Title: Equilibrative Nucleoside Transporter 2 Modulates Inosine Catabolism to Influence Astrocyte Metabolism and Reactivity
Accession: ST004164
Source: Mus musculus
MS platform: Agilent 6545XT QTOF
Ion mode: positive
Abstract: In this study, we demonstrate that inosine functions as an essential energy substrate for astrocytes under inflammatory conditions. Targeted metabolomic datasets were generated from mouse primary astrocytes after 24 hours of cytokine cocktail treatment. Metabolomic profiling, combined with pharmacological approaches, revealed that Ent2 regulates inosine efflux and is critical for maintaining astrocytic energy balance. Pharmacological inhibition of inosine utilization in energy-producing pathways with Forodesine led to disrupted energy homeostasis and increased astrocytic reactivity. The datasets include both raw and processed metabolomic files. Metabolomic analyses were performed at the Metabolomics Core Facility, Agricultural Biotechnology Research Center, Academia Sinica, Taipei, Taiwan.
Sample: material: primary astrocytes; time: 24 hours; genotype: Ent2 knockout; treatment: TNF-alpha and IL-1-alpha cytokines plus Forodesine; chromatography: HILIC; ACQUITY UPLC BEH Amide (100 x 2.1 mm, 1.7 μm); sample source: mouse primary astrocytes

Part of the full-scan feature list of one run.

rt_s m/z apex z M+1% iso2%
78 392.748 7.7e2 - - -
78 93.011 7.5e2 - - -
78 168.065 6.9e2 - - -
78 310.221 6.4e2 - - -
78 323.171 5.4e2 - - -
78 93.044 3.8e2 - - -
78 147.077 3.7e2 - - -
78 84.986 1.6e3 - - -
78 114.056 1.3e3 - - -
78 171.149 1.0e3 - - -
78 113.071 8.7e2 - - -
78 59.990 8.2e2 - - -
78 129.102 7.9e2 - - -
78 199.148 4.5e2 - - -
79 453.342 1.5e3 - - -
79 163.042 8.1e2 - - -
79 482.307 6.3e2 - - -
79 79.021 5.3e2 - - -
79 76.009 1.4e3 - - -
79 526.331 1.3e3 2 50 -
79 504.318 1.2e3 - - -
79 724.449 1.2e3 2 85 -
79 746.461 9.3e2 2 74 -
79 299.985 7.2e2 - - -
79 182.190 7.0e2 - - -
79 199.053 5.7e2 - - -
79 768.475 5.1e2 - - -
79 460.292 4.7e2 - - -
80 138.938 9.0e2 - - -
80 226.101 6.0e2 - - -
80 272.975 5.4e2 - - -
80 103.955 1.3e3 - - -
80 100.040 1.1e3 - - -
80 140.937 5.9e2 - - -
80 285.098 5.4e2 - - -
80 267.145 5.4e2 - - -
80 105.954 4.7e2 - - -
80 131.070 4.4e2 - - -
81 282.191 4.5e2 - - -
81 155.070 4.4e2 - - -
81 201.102 1.3e3 - - -
81 228.170 9.2e2 - - -
81 222.117 6.1e2 - - -
82 146.081 7.8e2 - - -
82 527.660 6.3e2 3 71 -
82 509.802 5.9e2 2 69 -
82 157.085 5.5e2 - - -
82 213.103 4.9e2 - - -
82 564.819 4.6e2 - - -
82 313.185 3.7e2 - - -
82 298.185 3.2e2 - - -
82 144.012 2.9e2 - - -
82 132.065 1.2e3 - - -
82 474.290 1.1e3 2 43 -
82 782.471 8.9e2 2 81 -
82 531.815 8.6e2 2 46 -
82 575.841 5.7e2 2 71 -
82 761.462 5.5e2 - - -
82 487.790 5.3e2 - - -
82 208.168 5.3e2 - - -
82 153.091 4.7e2 - - -
82 557.010 4.6e2 - - -
82 186.159 4.3e2 - - -
82 465.777 4.0e2 - - -
82 185.127 3.7e2 - - -
82 228.194 3.0e2 - - -
83 206.101 1.3e3 - - -
83 244.190 1.3e3 - - -
83 198.185 1.1e3 - - -
83 553.828 7.9e2 2 62 -
83 804.484 5.8e2 2 66 -
83 399.346 5.3e2 - - -
83 512.985 5.1e2 - - -
83 597.854 4.8e2 2 68 -
83 269.159 4.3e2 - - -
83 452.277 4.1e2 - - -
83 199.191 3.9e2 - - -
83 83.085 3.7e2 - - -
83 586.833 3.6e2 - - -
83 674.884 3.6e2 - - -
83 163.148 3.2e2 - - -
83 94.065 3.1e2 - - -
83 826.496 3.1e2 - - -
83 542.336 6.6e2 3 81 -
83 161.092 5.5e2 - - -
83 209.154 4.5e2 - - -
83 608.846 4.2e2 - - -
83 282.145 3.9e2 - - -
83 572.021 3.6e2 - - -
83 619.867 3.6e2 - - -
83 211.132 3.4e2 - - -
84 143.117 8.1e2 - - -
84 110.060 4.9e2 - - -
84 391.284 4.1e2 - - -
84 154.123 2.5e2 - - -
84 225.132 6.6e2 - - -
84 276.976 4.8e2 - - -
84 427.377 4.5e2 - - -
84 557.344 4.2e2 - - -
84 783.475 3.5e2 - - -
